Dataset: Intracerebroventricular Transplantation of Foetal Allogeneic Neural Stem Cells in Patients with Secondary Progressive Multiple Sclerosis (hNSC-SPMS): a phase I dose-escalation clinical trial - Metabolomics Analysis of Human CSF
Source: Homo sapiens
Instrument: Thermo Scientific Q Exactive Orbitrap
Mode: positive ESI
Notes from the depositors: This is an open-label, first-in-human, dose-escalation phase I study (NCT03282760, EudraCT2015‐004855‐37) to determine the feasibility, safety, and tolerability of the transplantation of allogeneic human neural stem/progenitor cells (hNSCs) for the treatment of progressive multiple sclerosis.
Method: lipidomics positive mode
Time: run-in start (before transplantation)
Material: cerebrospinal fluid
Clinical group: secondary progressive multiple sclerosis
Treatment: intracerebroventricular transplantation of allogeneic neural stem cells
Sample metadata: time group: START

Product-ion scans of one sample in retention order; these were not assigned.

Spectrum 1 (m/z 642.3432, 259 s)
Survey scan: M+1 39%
```
607.2361 : 100
393.6838 : 88
385.0896 : 86
117.0585 : 78
304.9850 : 76
58.0291 : 69
```

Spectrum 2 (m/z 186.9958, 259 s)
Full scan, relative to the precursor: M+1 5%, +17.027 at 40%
```
104.9928 : 100
163.9769 : 83
140.0035 : 35
135.1541 : 29
```

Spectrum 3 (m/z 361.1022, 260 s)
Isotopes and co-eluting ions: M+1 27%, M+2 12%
```
277.0082 : 100
82.1162 : 43
93.2153 : 36
72.2444 : 34
53.3823 : 32
51.5724 : 30
52.7866 : 29
50.8508 : 29
59.5212 : 29
62.3848 : 29
```

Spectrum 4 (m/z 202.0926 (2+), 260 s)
```
160.0455 : 100
178.0558 : 70
142.0351 : 23
119.0192 : 11
136.0458 : 5
163.3817 : 4
90.5743 : 4
198.2984 : 4
69.1327 : 3
57.4871 : 3
```

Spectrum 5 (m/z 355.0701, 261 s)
```
91.0580 : 100
285.0088 : 58
73.0474 : 22
237.0864 : 17
278.1274 : 16
```

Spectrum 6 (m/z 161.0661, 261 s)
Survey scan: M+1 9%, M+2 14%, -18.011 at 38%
```
101.0967 : 100
78.4935 : 80
50.7670 : 73
102.3687 : 71
118.9678 : 69
100.3362 : 66
100.7378 : 64
68.1863 : 61
53.3104 : 58
```

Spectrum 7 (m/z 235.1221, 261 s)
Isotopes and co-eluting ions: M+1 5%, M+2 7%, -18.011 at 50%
```
210.7429 : 100
126.8667 : 99
59.6724 : 90
80.8696 : 83
112.9244 : 80
```

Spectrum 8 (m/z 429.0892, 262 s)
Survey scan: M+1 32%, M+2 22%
```
91.0582 : 100
203.2596 : 89
202.7610 : 82
114.0331 : 76
```

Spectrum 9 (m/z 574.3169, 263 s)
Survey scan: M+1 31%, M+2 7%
```
350.8985 : 100
269.0754 : 80
81.2051 : 64
51.4997 : 58
```

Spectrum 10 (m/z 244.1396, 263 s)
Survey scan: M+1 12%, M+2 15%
```
119.0191 : 100
161.0660 : 83
179.0764 : 71
137.0295 : 65
142.0352 : 63
160.0460 : 24
161.0422 : 6
101.0090 : 6
184.0817 : 5
79.9941 : 4
```

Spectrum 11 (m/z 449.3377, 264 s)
```
59.0614 : 100
121.7190 : 91
172.3827 : 87
79.8211 : 84
224.3664 : 82
56.2241 : 77
```

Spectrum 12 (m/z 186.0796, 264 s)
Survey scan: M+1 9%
```
121.0166 : 100
139.0273 : 57
144.0327 : 49
181.0745 : 25
60.0603 : 20
50.0319 : 18
59.9327 : 17
64.0035 : 15
```

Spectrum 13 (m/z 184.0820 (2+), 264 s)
```
119.0192 : 100
137.0295 : 72
142.0348 : 44
160.0459 : 25
161.0665 : 11
179.0761 : 8
101.0092 : 8
161.0419 : 6
```

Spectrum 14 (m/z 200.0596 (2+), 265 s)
```
134.9966 : 100
116.9864 : 75
98.9761 : 63
153.0072 : 41
176.9824 : 38
158.0132 : 12
132.9925 : 12
158.1179 : 12
116.1073 : 11
135.0329 : 9
```

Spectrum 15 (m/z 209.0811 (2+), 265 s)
```
135.0805 : 100
149.0235 : 26
167.0555 : 12
107.0495 : 8
```

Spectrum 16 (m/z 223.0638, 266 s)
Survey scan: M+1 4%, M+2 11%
```
223.0640 : 100
146.6050 : 25
63.1698 : 24
60.9352 : 18
56.7356 : 18
60.2167 : 18
51.7516 : 17
```

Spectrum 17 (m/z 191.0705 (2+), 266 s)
```
149.0234 : 100
135.0803 : 24
167.0554 : 16
107.0496 : 6
167.0337 : 3
```

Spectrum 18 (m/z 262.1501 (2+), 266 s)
```
160.0454 : 100
178.0559 : 53
142.0349 : 12
126.6081 : 4
60.5331 : 4
53.6580 : 4
95.3338 : 3
51.4391 : 3
```

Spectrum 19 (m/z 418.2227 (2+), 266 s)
```
191.1066 : 100
135.0805 : 64
209.1175 : 55
117.0548 : 23
173.0960 : 16
84.7113 : 9
391.9648 : 9
160.8970 : 8
229.8643 : 8
211.8180 : 8
```

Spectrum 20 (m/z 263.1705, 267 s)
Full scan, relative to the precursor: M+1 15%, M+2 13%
```
119.0193 : 100
161.0659 : 87
179.0761 : 66
137.0296 : 59
161.0390 : 22
179.0511 : 18
101.0090 : 10
160.0459 : 6
119.9603 : 4
125.9007 : 3
```

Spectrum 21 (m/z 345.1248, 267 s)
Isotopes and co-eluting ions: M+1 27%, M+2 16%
```
261.0307 : 100
110.3129 : 9
215.7333 : 9
94.1113 : 8
60.1221 : 8
259.6860 : 8
76.1737 : 8
99.5440 : 7
94.1053 : 7
57.6966 : 7
```

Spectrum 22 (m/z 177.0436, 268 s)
```
128.4762 : 100
58.5769 : 99
85.8488 : 95
97.3115 : 94
65.8842 : 91
150.5867 : 90
63.1717 : 86
64.1822 : 86
68.1047 : 86
54.5205 : 73
```

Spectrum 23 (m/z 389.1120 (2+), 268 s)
```
350.7363 : 100
78.3357 : 97
244.6169 : 95
201.0225 : 89
304.4750 : 88
130.9928 : 80
74.2786 : 79
52.0010 : 78
79.7676 : 77
51.1207 : 77
```

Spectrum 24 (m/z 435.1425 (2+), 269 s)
```
399.1675 : 100
344.4763 : 75
370.8144 : 73
447.0631 : 66
104.6656 : 66
179.3027 : 65
227.3983 : 63
385.4221 : 61
73.6809 : 60
107.4327 : 57
```

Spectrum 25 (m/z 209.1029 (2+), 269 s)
```
135.0805 : 100
149.0234 : 23
167.0555 : 10
107.0497 : 8
```

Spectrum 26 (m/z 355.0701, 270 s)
```
91.0579 : 100
285.0094 : 47
173.1329 : 18
83.1417 : 17
99.4036 : 15
68.2456 : 15
120.5334 : 15
56.4240 : 12
```

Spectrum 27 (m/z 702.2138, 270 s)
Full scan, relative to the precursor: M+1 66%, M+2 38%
```
559.0457 : 100
529.5433 : 99
398.1363 : 88
163.0990 : 88
54.8908 : 75
65.0015 : 69
```

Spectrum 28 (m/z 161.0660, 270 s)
```
118.9680 : 100
106.4820 : 84
50.8237 : 75
50.4189 : 69
```

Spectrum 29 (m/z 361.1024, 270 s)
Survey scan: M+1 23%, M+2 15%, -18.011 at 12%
```
277.0089 : 100
159.0829 : 34
146.1264 : 32
113.0802 : 31
```

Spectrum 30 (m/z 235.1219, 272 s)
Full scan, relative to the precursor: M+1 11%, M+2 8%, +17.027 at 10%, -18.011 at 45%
```
178.8233 : 100
182.1852 : 97
76.0234 : 87
140.8351 : 84
```

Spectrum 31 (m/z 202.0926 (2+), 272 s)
```
160.0455 : 100
178.0559 : 87
142.0351 : 23
119.0191 : 10
136.0458 : 6
160.7451 : 5
129.8754 : 4
175.9307 : 4
93.6561 : 4
83.1168 : 4
```

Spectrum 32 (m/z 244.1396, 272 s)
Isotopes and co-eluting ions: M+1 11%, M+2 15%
```
119.0192 : 100
179.0765 : 79
161.0658 : 76
142.0352 : 61
137.0297 : 55
160.0456 : 25
101.0090 : 11
179.0529 : 7
170.9083 : 5
183.9803 : 4
```

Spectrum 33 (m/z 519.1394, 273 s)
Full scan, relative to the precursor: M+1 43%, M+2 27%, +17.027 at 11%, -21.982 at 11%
```
299.0618 : 100
92.1551 : 86
147.4750 : 84
177.0233 : 75
60.6056 : 68
154.2358 : 66
```

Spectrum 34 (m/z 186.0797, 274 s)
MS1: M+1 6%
```
121.0169 : 100
139.0274 : 71
144.0328 : 38
158.1404 : 26
96.0158 : 26
51.0273 : 20
```

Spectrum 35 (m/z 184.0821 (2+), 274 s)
```
119.0193 : 100
137.0296 : 67
142.0352 : 48
160.0458 : 18
161.0659 : 9
179.0763 : 8
101.0091 : 6
161.0418 : 6
124.1131 : 4
76.0392 : 3
```

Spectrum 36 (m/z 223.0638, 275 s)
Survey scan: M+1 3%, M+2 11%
```
223.0639 : 100
103.4794 : 36
208.7301 : 29
```

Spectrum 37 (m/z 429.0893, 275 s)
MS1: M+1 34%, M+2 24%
```
359.0261 : 100
177.1014 : 87
99.1122 : 77
62.0350 : 64
```

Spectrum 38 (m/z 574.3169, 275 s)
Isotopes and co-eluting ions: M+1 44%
```
426.3769 : 100
299.2377 : 89
232.2328 : 86
167.8192 : 80
51.0070 : 72
```

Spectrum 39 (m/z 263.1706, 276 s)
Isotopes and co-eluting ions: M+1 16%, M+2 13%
```
161.0658 : 100
119.0193 : 99
179.0762 : 78
137.0296 : 65
161.0399 : 30
179.0517 : 17
101.0092 : 7
160.0462 : 5
203.1129 : 5
143.0551 : 4
```

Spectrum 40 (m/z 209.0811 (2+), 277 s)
```
135.0806 : 100
149.0234 : 27
167.0555 : 11
107.0495 : 9
```

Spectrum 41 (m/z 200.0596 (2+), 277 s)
```
134.9966 : 100
116.9863 : 82
98.9760 : 51
153.0068 : 36
176.9830 : 28
153.9677 : 14
116.1075 : 10
185.1768 : 9
114.9826 : 9
158.0128 : 9
```

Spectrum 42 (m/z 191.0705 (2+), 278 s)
```
149.0235 : 100
135.0806 : 27
167.0553 : 11
107.0498 : 6
```

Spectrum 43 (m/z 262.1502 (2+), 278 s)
```
160.0455 : 100
178.0562 : 53
142.0351 : 7
178.0703 : 7
128.2505 : 6
193.1416 : 5
127.6679 : 5
118.4466 : 5
88.3152 : 4
106.5990 : 4
```

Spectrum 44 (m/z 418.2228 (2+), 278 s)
```
191.1068 : 100
135.0807 : 59
209.1172 : 54
117.0554 : 24
251.1636 : 11
161.0958 : 11
164.4517 : 10
298.7881 : 10
84.4851 : 10
97.1457 : 9
```

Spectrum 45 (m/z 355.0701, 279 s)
```
91.0578 : 100
285.0091 : 68
264.7878 : 22
174.7900 : 21
92.9192 : 19
75.1079 : 19
81.0526 : 18
```

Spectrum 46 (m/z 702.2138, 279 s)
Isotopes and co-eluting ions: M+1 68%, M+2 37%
```
400.9091 : 100
95.0578 : 86
583.9598 : 83
470.5423 : 81
239.1565 : 75
95.0070 : 71
```

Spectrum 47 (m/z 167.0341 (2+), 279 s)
```
149.0235 : 100
93.8697 : 4
125.9837 : 4
74.6459 : 4
149.0959 : 4
86.0974 : 4
93.3146 : 3
71.6596 : 3
```

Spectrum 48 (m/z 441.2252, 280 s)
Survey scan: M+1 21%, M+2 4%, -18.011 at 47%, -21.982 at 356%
```
441.2217 : 100
148.1878 : 93
385.7150 : 92
195.0171 : 90
67.8805 : 80
84.9721 : 79
147.0489 : 73
51.8959 : 66
```

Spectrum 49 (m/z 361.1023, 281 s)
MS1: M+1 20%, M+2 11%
```
277.0083 : 100
276.9776 : 33
209.1711 : 30
51.8980 : 25
56.0735 : 25
57.0854 : 22
```

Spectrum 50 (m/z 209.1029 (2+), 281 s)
```
135.0805 : 100
149.0233 : 25
167.0553 : 10
107.0496 : 7
```

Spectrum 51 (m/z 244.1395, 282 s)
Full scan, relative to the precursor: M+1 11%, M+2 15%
```
119.0192 : 100
137.0295 : 71
161.0661 : 70
179.0762 : 65
142.0351 : 55
160.0455 : 33
101.0085 : 10
161.0428 : 6
202.0939 : 5
174.9508 : 4
```

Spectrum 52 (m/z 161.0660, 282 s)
```
120.0867 : 100
65.9658 : 93
50.0724 : 91
```

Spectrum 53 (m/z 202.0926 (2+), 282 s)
```
160.0456 : 100
178.0560 : 73
142.0352 : 25
119.0194 : 8
137.0301 : 5
179.9859 : 5
64.7679 : 4
52.4796 : 4
59.4670 : 4
85.8494 : 4
```

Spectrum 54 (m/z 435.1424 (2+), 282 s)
```
399.1640 : 100
417.1768 : 86
245.8981 : 73
158.8149 : 60
65.7143 : 57
83.0716 : 56
268.1836 : 56
99.6543 : 54
82.1184 : 52
50.7567 : 50
```

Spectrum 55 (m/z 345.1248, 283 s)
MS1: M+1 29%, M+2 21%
```
261.0302 : 100
285.2994 : 16
189.7307 : 11
203.6921 : 10
204.3784 : 10
69.6300 : 9
141.3885 : 9
111.4531 : 8
67.5191 : 8
```

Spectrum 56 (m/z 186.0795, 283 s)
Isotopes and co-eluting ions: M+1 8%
```
121.0166 : 100
139.0271 : 66
144.0325 : 60
141.7546 : 22
93.2825 : 19
53.4610 : 18
62.1397 : 18
99.2620 : 17
85.6025 : 16
```

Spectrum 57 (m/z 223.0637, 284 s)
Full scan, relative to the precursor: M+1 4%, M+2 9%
```
223.0635 : 100
120.9790 : 21
89.0656 : 19
179.1207 : 19
77.1073 : 17
65.0515 : 17
62.9508 : 16
```

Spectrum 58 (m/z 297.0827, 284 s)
```
283.0305 : 100
281.0523 : 54
91.0580 : 38
256.2646 : 37
267.0002 : 29
97.8818 : 18
200.8680 : 18
230.9522 : 18
73.0477 : 16
```

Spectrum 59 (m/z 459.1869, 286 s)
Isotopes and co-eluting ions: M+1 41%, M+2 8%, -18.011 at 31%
```
400.9169 : 100
361.1483 : 95
217.8720 : 86
265.0374 : 78
56.9229 : 70
```

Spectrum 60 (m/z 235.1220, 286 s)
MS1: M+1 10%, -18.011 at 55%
```
118.1231 : 100
150.9895 : 26
165.9728 : 23
101.9509 : 23
79.0271 : 21
50.9610 : 18
```

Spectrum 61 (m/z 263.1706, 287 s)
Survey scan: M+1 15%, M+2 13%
```
119.0192 : 100
161.0658 : 100
179.0762 : 85
137.0295 : 75
161.0403 : 14
101.0086 : 8
203.1126 : 8
179.0528 : 7
```

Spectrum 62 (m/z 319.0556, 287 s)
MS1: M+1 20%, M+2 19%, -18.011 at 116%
```
294.9817 : 100
276.9702 : 100
163.0634 : 96
308.0915 : 92
192.1222 : 88
103.0045 : 74
```

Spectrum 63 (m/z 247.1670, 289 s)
```
124.0872 : 100
104.9928 : 38
205.9875 : 27
140.0039 : 19
164.0396 : 9
205.0037 : 8
170.1143 : 6
163.0209 : 6
```

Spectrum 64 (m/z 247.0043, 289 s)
```
124.0871 : 100
104.9927 : 28
205.9885 : 16
205.0042 : 8
140.0043 : 6
121.0169 : 6
104.9299 : 5
```

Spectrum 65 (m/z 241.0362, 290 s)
```
225.0427 : 100
134.9962 : 63
116.9865 : 49
98.9761 : 47
223.0647 : 25
158.0125 : 25
176.9835 : 24
195.0553 : 16
135.0343 : 13
186.8001 : 12
```

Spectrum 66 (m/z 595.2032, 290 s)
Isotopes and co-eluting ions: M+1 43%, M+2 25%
```
59.0614 : 100
493.0411 : 63
123.8809 : 54
288.7506 : 50
209.0595 : 50
142.8228 : 50
154.0686 : 49
119.8924 : 48
```

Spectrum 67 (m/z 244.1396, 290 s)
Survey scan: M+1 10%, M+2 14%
```
119.0193 : 100
179.0766 : 93
161.0659 : 81
137.0295 : 74
142.0347 : 62
160.0454 : 44
223.9890 : 6
```

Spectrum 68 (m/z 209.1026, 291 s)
```
167.0554 : 100
135.0805 : 57
149.0233 : 31
149.0450 : 10
209.1003 : 6
110.9193 : 4
169.0345 : 4
138.9599 : 4
84.0953 : 3
112.8518 : 3
```

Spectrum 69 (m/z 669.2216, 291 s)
```
59.0612 : 100
656.8403 : 91
68.2324 : 69
174.4222 : 69
80.1236 : 60
59.1559 : 59
50.4821 : 59
53.4370 : 55
```

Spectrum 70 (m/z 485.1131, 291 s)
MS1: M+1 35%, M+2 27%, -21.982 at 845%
```
78.7729 : 100
475.0027 : 96
336.3223 : 88
117.7178 : 86
333.5178 : 81
139.1432 : 80
149.5079 : 77
136.2292 : 75
110.8104 : 74
74.8021 : 73
```

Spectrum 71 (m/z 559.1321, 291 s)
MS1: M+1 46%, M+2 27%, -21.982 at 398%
```
305.6822 : 100
193.8387 : 100
83.4754 : 98
123.7918 : 94
66.7265 : 84
129.9578 : 84
57.8548 : 79
50.5917 : 73
50.1100 : 62
```

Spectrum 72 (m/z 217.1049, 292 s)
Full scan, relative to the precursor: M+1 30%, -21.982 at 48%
```
217.1041 : 100
102.5759 : 16
149.7852 : 15
76.0480 : 14
86.3889 : 14
174.2259 : 13
55.6255 : 10
```

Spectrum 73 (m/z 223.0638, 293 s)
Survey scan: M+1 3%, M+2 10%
```
223.0638 : 100
91.0583 : 13
62.9186 : 13
129.9257 : 12
```

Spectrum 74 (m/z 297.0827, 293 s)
```
283.0294 : 100
281.0519 : 32
91.0578 : 28
256.2633 : 16
266.9998 : 15
225.0424 : 12
192.9691 : 9
131.0356 : 8
130.8592 : 7
```

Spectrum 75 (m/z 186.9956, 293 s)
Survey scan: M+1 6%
```
104.9928 : 100
145.0973 : 31
148.9757 : 16
137.9544 : 15
63.9725 : 14
177.9603 : 13
```

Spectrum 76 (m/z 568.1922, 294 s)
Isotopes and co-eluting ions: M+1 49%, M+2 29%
```
170.1828 : 100
350.1351 : 98
139.1726 : 85
464.3783 : 78
82.1020 : 76
201.9908 : 73
53.0364 : 70
```

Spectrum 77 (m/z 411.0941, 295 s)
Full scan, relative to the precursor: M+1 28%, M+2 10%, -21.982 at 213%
```
332.8828 : 100
249.2838 : 84
244.1813 : 80
115.9094 : 69
```

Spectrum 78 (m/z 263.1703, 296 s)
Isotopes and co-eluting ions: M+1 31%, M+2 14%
```
119.0191 : 100
161.0659 : 88
179.0760 : 58
137.0297 : 52
180.1343 : 11
76.9150 : 10
```

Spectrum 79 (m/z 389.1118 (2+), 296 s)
```
223.0624 : 100
313.3122 : 99
299.0630 : 95
324.3764 : 85
403.8849 : 85
74.5637 : 81
81.5868 : 78
80.3684 : 73
82.3596 : 70
89.1181 : 68
```

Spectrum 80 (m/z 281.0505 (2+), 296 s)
```
299.0616 : 100
283.0302 : 23
126.2680 : 11
243.6234 : 11
54.5957 : 10
116.8815 : 10
76.6354 : 10
78.3261 : 9
59.1037 : 9
61.3683 : 9
```

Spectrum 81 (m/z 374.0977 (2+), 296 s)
```
91.0579 : 100
288.0036 : 33
110.8855 : 28
326.0352 : 26
73.0478 : 24
286.0080 : 23
243.4619 : 23
274.1290 : 23
261.6990 : 22
59.1845 : 21
```

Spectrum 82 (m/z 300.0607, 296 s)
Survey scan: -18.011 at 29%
```
300.0625 : 100
173.1986 : 31
174.0850 : 30
176.9446 : 30
58.0275 : 24
```

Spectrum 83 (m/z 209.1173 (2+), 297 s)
```
167.0555 : 100
135.0805 : 42
149.0234 : 15
209.1173 : 8
149.0449 : 5
169.0365 : 4
171.0261 : 4
105.0529 : 4
217.6159 : 3
140.4440 : 3
```

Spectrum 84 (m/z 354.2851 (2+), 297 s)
```
103.0757 : 100
151.6140 : 33
160.0243 : 33
87.7816 : 30
140.6676 : 29
115.1019 : 28
92.2957 : 27
53.7593 : 26
114.7433 : 26
63.6405 : 26
```

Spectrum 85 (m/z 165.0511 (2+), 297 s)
```
142.0350 : 100
119.0192 : 69
160.0457 : 50
137.0295 : 31
174.7069 : 15
68.8386 : 11
148.0873 : 11
107.5857 : 11
74.7612 : 11
76.4527 : 11
```

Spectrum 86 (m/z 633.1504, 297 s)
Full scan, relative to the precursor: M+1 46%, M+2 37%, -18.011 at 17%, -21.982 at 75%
```
280.7956 : 100
136.9686 : 95
127.9075 : 83
63.9240 : 72
```

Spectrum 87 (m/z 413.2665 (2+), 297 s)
```
107.6793 : 100
288.2182 : 97
147.6186 : 88
91.0479 : 85
58.5076 : 80
150.0433 : 79
85.0166 : 78
61.1823 : 76
73.7412 : 74
52.0275 : 73
```

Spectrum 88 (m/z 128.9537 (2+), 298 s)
```
128.9538 : 100
86.0971 : 41
62.9827 : 25
86.0606 : 10
88.1128 : 6
69.0709 : 5
79.7075 : 5
112.4478 : 5
101.2702 : 4
61.2513 : 4
```

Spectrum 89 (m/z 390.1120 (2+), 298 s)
```
111.2539 : 100
179.7227 : 94
79.8698 : 92
287.3085 : 91
378.3930 : 88
80.0657 : 87
74.4567 : 84
88.6910 : 83
60.5885 : 78
60.5854 : 67
```

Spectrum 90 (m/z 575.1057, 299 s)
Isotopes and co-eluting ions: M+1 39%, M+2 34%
```
534.2356 : 100
337.3477 : 87
65.9940 : 80
85.0038 : 78
```

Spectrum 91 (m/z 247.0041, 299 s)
```
124.0873 : 100
104.9925 : 38
148.1086 : 18
118.0862 : 17
```

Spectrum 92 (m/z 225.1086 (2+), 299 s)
```
142.0350 : 100
227.0397 : 68
160.0457 : 44
119.0195 : 40
137.0293 : 34
161.0661 : 34
179.0767 : 30
87.3521 : 9
153.6812 : 9
144.7179 : 8
```

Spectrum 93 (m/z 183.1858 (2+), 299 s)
```
183.1860 : 100
71.0863 : 24
101.6387 : 24
138.3883 : 24
160.0466 : 23
77.2289 : 23
89.0718 : 21
112.3982 : 20
63.3109 : 19
```

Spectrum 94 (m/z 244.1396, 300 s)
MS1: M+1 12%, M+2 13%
```
119.0193 : 100
142.0348 : 78
161.0660 : 64
179.0761 : 60
137.0298 : 59
160.0457 : 26
213.8469 : 11
142.9879 : 8
71.8984 : 7
60.9886 : 7
```

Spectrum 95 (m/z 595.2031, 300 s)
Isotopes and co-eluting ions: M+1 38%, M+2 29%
```
59.0613 : 100
435.2291 : 66
111.0649 : 64
189.8172 : 62
170.7984 : 61
172.8062 : 58
143.1115 : 56
```

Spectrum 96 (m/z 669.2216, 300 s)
```
59.0613 : 100
416.9845 : 68
377.2588 : 61
191.8033 : 56
463.6685 : 55
184.9114 : 53
119.8439 : 52
370.9649 : 50
118.9974 : 50
78.0644 : 46
```
